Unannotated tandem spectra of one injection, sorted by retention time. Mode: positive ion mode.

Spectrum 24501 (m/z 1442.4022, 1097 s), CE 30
mz,intensity
166.9644,15
184.0731,93
221.0850,22
281.0509,36
285.0089,42
289.1151,13
299.0623,60
341.0181,38
355.0681,100
355.1111,12
357.3553,15
359.0296,59
429.0804,26
669.8504,15

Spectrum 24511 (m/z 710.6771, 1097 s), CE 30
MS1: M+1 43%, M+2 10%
mz,intensity
88.1119,100
89.1156,13
250.2534,14
251.2554,5
315.6852,3
709.1537,3

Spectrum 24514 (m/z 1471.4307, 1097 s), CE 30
mz,intensity
184.0733,98
287.9933,100
388.5323,78
417.7196,76

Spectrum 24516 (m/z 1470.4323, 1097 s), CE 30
mz,intensity
184.0745,100
194.2192,64
535.2899,80
960.9041,72

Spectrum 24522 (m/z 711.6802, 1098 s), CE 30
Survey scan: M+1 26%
mz,intensity
88.1119,100
178.8424,11
250.2540,72
267.9316,14
268.2646,14
275.2641,11
616.6072,16

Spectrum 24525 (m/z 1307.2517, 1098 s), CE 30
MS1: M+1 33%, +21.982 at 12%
mz,intensity
238.2538,26
250.2532,100
251.2576,68
268.2657,15
523.7650,13
616.5980,14
617.6061,18
618.6157,25
621.5165,16
635.6196,16
636.4919,15
636.6277,32
637.6287,23
781.5678,14

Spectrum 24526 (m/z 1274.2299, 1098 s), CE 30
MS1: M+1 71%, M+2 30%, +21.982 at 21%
mz,intensity
178.1113,5
186.8349,5
238.2519,13
250.2530,100
268.2639,13
385.2174,5
604.6050,19
616.5949,8
726.1720,5
832.3101,5

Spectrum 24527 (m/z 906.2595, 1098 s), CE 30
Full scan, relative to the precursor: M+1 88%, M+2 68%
mz,intensity
149.0446,39
167.0552,12
221.0840,49
225.0427,36
239.0947,42
266.9985,8
281.0509,24
285.0094,25
299.0615,49
341.0175,45
344.9745,7
355.0697,100
356.0703,7
359.0283,83
400.9851,10
415.0370,18
418.9955,8
429.0881,45

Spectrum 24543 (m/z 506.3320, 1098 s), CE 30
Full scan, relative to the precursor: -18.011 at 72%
mz,intensity
59.0605,52
88.1122,100
97.0646,30
210.9356,25

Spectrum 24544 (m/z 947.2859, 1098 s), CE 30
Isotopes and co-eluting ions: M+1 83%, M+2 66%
mz,intensity
147.1599,62
184.0733,100
747.9247,70
830.2296,62
855.6879,63

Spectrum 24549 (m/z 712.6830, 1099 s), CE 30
mz,intensity
89.9507,59
115.1049,62
250.2547,100
282.7278,62
694.6722,82

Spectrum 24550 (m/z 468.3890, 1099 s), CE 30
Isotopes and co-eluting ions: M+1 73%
mz,intensity
88.1123,42
89.0598,94
132.0594,32
133.0861,100
177.1119,47
220.8261,30
240.7462,30
282.9432,28
283.1744,56
369.9307,29
455.2989,29

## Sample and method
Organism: Caenorhabditis elegans
Mass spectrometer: Thermo Orbitrap ID-X Tribrid
Method: positive mode lipidomics, C18
Medium: NGM plates with OP50, 51 mM NaCl
Time: day 1 adult
Material: whole worms (day 1 adults)
Genotype: wild type
Sample: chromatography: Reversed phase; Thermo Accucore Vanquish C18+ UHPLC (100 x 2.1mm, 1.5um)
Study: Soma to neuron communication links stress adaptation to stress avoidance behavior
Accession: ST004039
